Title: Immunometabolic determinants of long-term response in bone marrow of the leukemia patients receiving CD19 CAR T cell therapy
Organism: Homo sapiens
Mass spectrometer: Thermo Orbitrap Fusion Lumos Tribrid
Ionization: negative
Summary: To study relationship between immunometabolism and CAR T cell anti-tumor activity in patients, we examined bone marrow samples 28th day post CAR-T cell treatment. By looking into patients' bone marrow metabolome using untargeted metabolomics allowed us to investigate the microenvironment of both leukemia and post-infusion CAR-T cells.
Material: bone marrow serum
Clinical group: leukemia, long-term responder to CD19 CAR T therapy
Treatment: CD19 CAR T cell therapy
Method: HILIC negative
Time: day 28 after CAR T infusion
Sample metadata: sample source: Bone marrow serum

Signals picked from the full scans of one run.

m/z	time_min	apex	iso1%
195.0523	5.71	2.0e5	-
114.9340	5.71	1.6e5	-
306.0821	5.71	1.4e5	-
180.0527	5.71	1.0e5	-
516.3184	5.71	1.0e5	-
427.1800	5.72	1.2e5	-
161.0820	5.72	9.5e4	-
213.0863	5.72	7.2e4	-
349.1294	5.73	3.2e5	21
178.0510	5.73	2.4e5	-
465.2498	5.73	7.0e4	-
497.2763	5.74	2.5e5	27
313.1195	5.75	1.1e5	-
530.3102	5.75	9.5e4	-
507.2239	5.76	5.7e5	26
499.2918	5.76	1.7e5	-
413.0664	5.76	9.3e4	-
529.2061	5.76	8.8e4	-
254.0631	5.76	7.5e4	-
172.9579	5.77	4.8e5	-
154.9474	5.77	1.4e5	-
269.1507	5.77	1.4e5	-
261.0292	5.77	1.0e5	-
583.2570	5.77	4.7e5	33
328.1622	5.77	4.3e5	30
196.9943	5.77	2.8e5	-
147.0663	5.77	1.0e5	-
305.0601	5.77	8.0e4	-
468.2736	5.77	7.6e4	-
193.0618	5.77	6.9e4	-
185.0431	5.78	3.9e5	8
123.0200	5.78	1.5e5	-
266.1609	5.78	1.4e5	-
295.1147	5.78	8.3e4	-
229.0693	5.79	2.7e5	-
154.0371	5.79	1.5e5	-
310.1872	5.79	1.4e5	-
188.0177	5.79	1.2e5	-
111.0312	5.79	1.2e5	-
221.0307	5.79	9.2e4	-
269.1355	5.79	8.2e4	-
217.0030	5.80	5.2e5	-
94.9807	5.80	3.1e5	-
190.0544	5.80	2.5e5	-
465.2498	5.80	1.2e5	-
234.9758	5.80	1.2e5	-
213.0380	5.80	7.1e4	-
96.9763	5.80	6.7e4	-
198.0901	5.81	6.8e4	-
208.9346	5.82	4.9e5	-
123.9020	5.82	2.1e5	-
210.9315	5.82	2.1e5	-
444.2760	5.82	1.7e5	26
160.9987	5.82	9.7e4	-
528.0899	5.82	8.7e4	-
250.9815	5.82	8.1e4	-
313.2386	5.83	1.6e5	-
146.9659	5.83	1.5e5	-
239.0093	5.83	9.7e4	-
125.8999	5.83	8.2e4	-
213.8798	5.83	7.9e4	-
384.2759	5.84	1.7e5	-
119.9469	5.84	1.6e5	-
236.9529	5.84	1.5e5	-
257.1507	5.84	1.2e5	-
216.8537	5.84	6.9e4	-
161.9136	5.84	6.9e4	-
263.9498	5.85	8.8e5	10
153.8686	5.85	7.6e5	-
124.9914	5.85	6.9e5	-
155.8657	5.85	4.4e5	-
194.9059	5.85	4.0e5	-
213.0171	5.85	3.7e5	-
391.0420	5.85	3.3e5	-
227.0441	5.85	3.0e5	-
170.8332	5.85	2.9e5	-
349.1295	5.85	2.8e5	20
188.0353	5.85	2.4e5	-
223.0289	5.85	2.3e5	-
162.8426	5.85	2.2e5	-
164.8393	5.85	2.1e5	-
225.0260	5.85	2.1e5	-
168.8363	5.85	2.0e5	-
516.3181	5.85	2.0e5	31
166.0179	5.85	1.8e5	-
173.0042	5.85	1.8e5	-
201.8021	5.85	1.8e5	-
172.8305	5.85	1.6e5	-
138.8900	5.85	1.5e5	-
169.8340	5.85	1.3e5	-
329.1527	5.85	1.3e5	-
501.3074	5.85	1.3e5	-
215.0142	5.85	1.2e5	-
321.1709	5.85	1.0e5	-
371.1048	5.85	9.8e4	-
226.9963	5.85	9.4e4	-
150.8867	5.85	9.4e4	-
152.8837	5.85	9.4e4	-
215.0327	5.85	9.4e4	-
200.0331	5.85	9.3e4	-
